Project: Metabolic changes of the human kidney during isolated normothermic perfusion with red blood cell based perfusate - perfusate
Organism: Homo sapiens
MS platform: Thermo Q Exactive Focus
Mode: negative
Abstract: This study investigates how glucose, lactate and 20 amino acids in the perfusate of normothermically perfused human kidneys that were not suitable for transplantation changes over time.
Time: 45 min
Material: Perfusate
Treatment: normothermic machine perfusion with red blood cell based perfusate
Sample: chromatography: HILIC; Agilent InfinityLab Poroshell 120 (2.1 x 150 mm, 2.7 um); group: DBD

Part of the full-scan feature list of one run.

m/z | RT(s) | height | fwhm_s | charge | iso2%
185.076 | 469 | 4.3e6 | 58 | - | -
118.041 | 471 | 3.9e5 | 57 | - | -
167.065 | 473 | 5.3e5 | 57 | - | -
249.095 | 474 | 3.4e5 | 54 | - | -
222.076 | 477 | 7.0e5 | 43 | - | -
246.121 | 477 | 4.3e5 | 59 | - | -
179.056 | 480 | 1.5e6 | 61 | 1 | -
245.097 | 480 | 2.6e6 | 57 | - | -
248.072 | 480 | 2.2e6 | 58 | - | -
239.077 | 480 | 8.7e5 | 57 | - | -
242.051 | 480 | 7.4e5 | 53 | 1 | 12
121.031 | 481 | 6.3e5 | 266 | - | -
186.100 | 481 | 3.8e5 | 47 | - | -
158.939 | 482 | 4.0e5 | 69 | - | -
237.077 | 487 | 1.6e6 | 18 | - | -
217.048 | 492 | 2.2e6 | 30 | 1 | 32
244.067 | 492 | 1.3e6 | 31 | - | -
146.046 | 496 | 1.4e6 | 10 | 1 | -
375.141 | 496 | 4.9e5 | 22 | 1 | 4
181.071 | 497 | 7.3e6 | 33 | 1 | 1
314.118 | 497 | 6.7e5 | 7 | - | -
310.114 | 497 | 5.6e5 | 9 | 1 | -
128.035 | 497 | 9.4e6 | 17 | 1 | 1
241.093 | 501 | 6.8e5 | 30 | - | -
171.066 | 503 | 8.4e5 | 13 | 1 | -
371.137 | 503 | 3.6e5 | 16 | 1 | -
185.057 | 505 | 3.6e6 | 20 | 1 | 1
164.071 | 505 | 3.5e6 | 18 | 1 | -
103.004 | 508 | 4.9e5 | 17 | 1 | -
130.087 | 518 | 9.4e6 | 25 | 1 | -
194.906 | 518 | 1.1e6 | 80 | - | -
247.050 | 518 | 7.8e5 | 23 | 1 | 4
134.894 | 521 | 2.2e6 | 2 | - | -
96.970 | 521 | 8.8e5 | 2 | - | -
136.891 | 521 | 6.1e5 | 2 | - | -
186.103 | 524 | 1.4e6 | 150 | - | -
134.865 | 525 | 1.3e6 | 139 | - | -
132.868 | 525 | 1.3e6 | 157 | - | -
123.021 | 531 | 4.7e5 | 31 | - | -
203.082 | 534 | 1.6e6 | 15 | - | -
128.035 | 539 | 2.2e6 | 12 | 1 | -
176.093 | 541 | 7.2e5 | 19 | - | -
148.044 | 545 | 1.2e6 | 24 | - | -
146.046 | 550 | 4.8e5 | 4 | - | -
833.883 | 551 | 4.0e5 | 34 | - | -
185.056 | 560 | 7.7e5 | 13 | 1 | -
180.066 | 569 | 2.8e6 | 17 | - | -
116.072 | 571 | 2.2e6 | 21 | - | -
124.007 | 573 | 1.9e6 | 14 | 1 | 4
114.056 | 579 | 1.0e6 | 16 | - | -
146.966 | 582 | 1.7e6 | 58 | - | -
172.958 | 587 | 3.4e5 | 111 | - | -
127.001 | 588 | 7.3e5 | 56 | - | -
146.046 | 592 | 2.3e6 | 76 | - | -
105.019 | 592 | 4.8e5 | 18 | - | -
156.991 | 592 | 4.6e5 | 110 | - | -
142.020 | 594 | 6.6e5 | 99 | 1 | -
141.017 | 597 | 1.3e7 | 107 | - | -
105.019 | 600 | 5.4e5 | 18 | 1 | -
234.976 | 606 | 3.4e5 | 66 | - | -
215.033 | 609 | 5.9e5 | 20 | 1 | 28
179.056 | 609 | 2.2e6 | 20 | 1 | -
123.021 | 609 | 1.1e6 | 28 | 1 | -
239.077 | 611 | 2.7e6 | 19 | - | -
242.051 | 612 | 8.7e5 | 20 | - | -
105.019 | 612 | 4.3e5 | 6 | - | -
165.019 | 626 | 3.3e6 | 42 | - | -
88.040 | 626 | 3.0e6 | 17 | - | -
91.050 | 627 | 1.2e6 | 14 | - | -
129.019 | 627 | 1.0e6 | 27 | - | -
193.035 | 627 | 6.1e5 | 24 | - | -
159.077 | 627 | 5.9e5 | 18 | 1 | -
118.051 | 629 | 1.9e6 | 15 | 1 | -
135.030 | 629 | 3.9e5 | 16 | - | -
121.029 | 631 | 5.6e5 | 89 | 1 | -
217.108 | 632 | 3.6e5 | 24 | 1 | -
130.062 | 636 | 1.3e6 | 11 | 1 | -
187.097 | 642 | 4.6e5 | 12 | 1 | -
145.014 | 644 | 4.6e6 | 12 | 1 | 6
101.024 | 644 | 5.8e5 | 15 | 1 | 5
195.051 | 646 | 3.7e6 | 7 | 1 | 1
232.046 | 646 | 4.7e5 | 10 | 1 | -
135.030 | 647 | 6.3e5 | 10 | 1 | -
74.025 | 647 | 4.0e5 | 13 | - | -
561.147 | 649 | 3.4e5 | 6 | 1 | 6
145.062 | 650 | 2.4e6 | 17 | - | -
457.029 | 650 | 6.5e5 | 13 | 1 | -
104.035 | 651 | 1.3e6 | 13 | - | -
131.046 | 651 | 6.3e5 | 17 | - | -
357.103 | 651 | 6.2e7 | 16 | 1 | 3
715.212 | 651 | 2.1e6 | 9 | 1 | -
439.106 | 651 | 4.7e5 | 15 | - | -
174.012 | 653 | 7.6e5 | 12 | - | -
723.198 | 653 | 8.2e5 | 12 | 1 | 9
644.188 | 653 | 5.5e5 | 15 | - | -
111.009 | 653 | 3.7e5 | 12 | - | -
129.019 | 655 | 3.5e6 | 13 | 1 | 1
85.029 | 655 | 4.8e5 | 11 | - | -
173.009 | 656 | 1.1e7 | 13 | - | -
352.996 | 656 | 1.3e6 | 10 | - | -
354.993 | 656 | 6.7e5 | 10 | 1 | 64
173.496 | 657 | 4.4e5 | 9 | - | -
348.001 | 657 | 1.4e7 | 10 | - | -
706.110 | 657 | 4.1e5 | 9 | 1 | 16
94.990 | 658 | 8.1e5 | 19 | - | -
455.071 | 659 | 5.8e6 | 5 | 1 | 3
348.998 | 659 | 4.0e6 | 10 | 1 | 12
172.998 | 659 | 2.2e6 | 11 | 1 | 1
173.995 | 659 | 8.0e5 | 10 | 1 | 5
347.002 | 659 | 1.1e7 | 10 | - | -
128.035 | 660 | 6.3e5 | 10 | - | -
146.046 | 661 | 1.1e7 | 10 | 1 | 6
156.085 | 661 | 7.0e5 | 10 | - | -
157.091 | 661 | 6.5e6 | 10 | - | -
351.997 | 661 | 3.9e5 | 9 | - | -
133.050 | 662 | 4.7e5 | 165 | - | -
315.049 | 663 | 1.2e6 | 7 | - | -
313.052 | 663 | 1.0e7 | 8 | - | -
156.022 | 663 | 2.9e6 | 8 | 1 | -
157.021 | 664 | 4.0e5 | 7 | 2 | -
314.054 | 664 | 2.0e6 | 6 | - | -
390.054 | 664 | 7.0e5 | 11 | 1 | 4
156.523 | 665 | 4.6e5 | 6 | 2 | -
116.928 | 665 | 4.3e5 | 8 | - | -
389.050 | 666 | 6.6e6 | 10 | - | -
215.067 | 666 | 9.9e5 | 9 | - | -
391.008 | 667 | 6.5e5 | 17 | - | -
96.960 | 667 | 5.1e6 | 10 | - | -
384.045 | 667 | 3.5e5 | 10 | 1 | -
116.928 | 667 | 4.3e5 | 3 | - | -
174.898 | 668 | 1.1e6 | 7 | - | -
117.019 | 669 | 5.2e5 | 16 | - | -
466.989 | 669 | 4.6e5 | 15 | - | -
426.997 | 670 | 5.1e5 | 8 | - | -
464.991 | 670 | 4.7e5 | 14 | - | -
291.083 | 672 | 4.3e7 | 13 | 1 | 2
172.901 | 672 | 1.3e6 | 10 | 1 | 103
87.009 | 672 | 1.1e6 | 59 | - | -
333.022 | 672 | 8.5e5 | 8 | 1 | -
351.011 | 672 | 5.7e5 | 8 | 1 | -
659.066 | 672 | 4.2e5 | 5 | 1 | 7
329.030 | 672 | 4.7e7 | 8 | 1 | 2
164.011 | 672 | 2.1e7 | 9 | 2 | -
120.038 | 672 | 9.2e5 | 256 | - | -
116.928 | 672 | 5.1e5 | 16 | - | -
329.531 | 672 | 4.8e5 | 6 | - | -
616.115 | 673 | 5.1e5 | 8 | - | -
166.008 | 673 | 4.4e5 | 9 | - | -
145.050 | 675 | 5.7e5 | 12 | 1 | -
128.951 | 676 | 4.6e5 | 16 | - | -
112.985 | 678 | 4.3e5 | 362 | - | -
416.096 | 679 | 3.7e5 | 12 | 2 | -
288.072 | 682 | 1.8e7 | 11 | 1 | 2
270.062 | 682 | 4.2e5 | 11 | - | -
563.182 | 684 | 8.8e6 | 11 | 1 | 5
503.161 | 684 | 4.2e6 | 11 | 1 | 5
289.104 | 690 | 4.1e6 | 10 | 1 | -
601.138 | 690 | 4.9e5 | 9 | 1 | 7
389.060 | 690 | 4.1e5 | 9 | - | -
78.959 | 692 | 8.5e5 | 5 | - | -
286.078 | 692 | 3.9e6 | 65 | - | -
194.906 | 692 | 4.1e5 | 8 | - | -
387.080 | 692 | 3.8e5 | 7 | 1 | -
455.081 | 692 | 6.5e5 | 9 | 1 | -
166.054 | 693 | 2.2e6 | 90 | - | -
174.947 | 694 | 9.0e5 | 7 | - | -
94.980 | 694 | 1.5e6 | 73 | - | -
175.061 | 694 | 6.3e5 | 18 | - | -
194.946 | 694 | 1.6e6 | 7 | - | -
176.936 | 694 | 5.0e5 | 6 | - | -
178.972 | 694 | 3.5e5 | 10 | - | -
196.895 | 695 | 1.9e6 | 6 | - | -
366.044 | 695 | 1.1e6 | 9 | 1 | -
156.990 | 695 | 4.4e5 | 16 | - | -
227.005 | 695 | 3.7e5 | 111 | - | -
96.969 | 695 | 1.4e7 | 12 | - | -
180.900 | 695 | 4.6e5 | 5 | - | -
78.959 | 695 | 1.0e6 | 4 | - | -
259.022 | 696 | 4.3e5 | 13 | 1 | -
78.959 | 697 | 9.7e5 | 1 | - | -
272.924 | 699 | 9.5e5 | 10 | - | -
235.973 | 699 | 3.9e5 | 6 | - | -
272.933 | 700 | 5.2e6 | 11 | 1 | -
78.958 | 700 | 1.2e6 | 1 | - | -
448.897 | 700 | 2.4e6 | 10 | - | -
465.068 | 700 | 4.1e5 | 10 | - | -
291.895 | 701 | 8.3e5 | 23 | - | -
679.123 | 701 | 3.5e5 | 6 | 1 | -
80.975 | 701 | 1.9e6 | 6 | - | -
88.988 | 702 | 2.7e6 | 11 | 1 | -
174.893 | 702 | 1.8e6 | 3 | - | -
291.083 | 702 | 5.7e5 | 14 | - | -
372.890 | 702 | 3.5e5 | 10 | - | -
533.067 | 703 | 2.2e6 | 15 | - | -
292.892 | 703 | 4.8e5 | 20 | - | -
256.947 | 703 | 4.4e5 | 18 | - | -
466.863 | 703 | 3.4e5 | 3 | - | -
202.916 | 704 | 7.4e5 | 12 | - | -
360.949 | 704 | 5.8e5 | 7 | - | -
174.895 | 704 | 2.3e6 | 13 | - | -
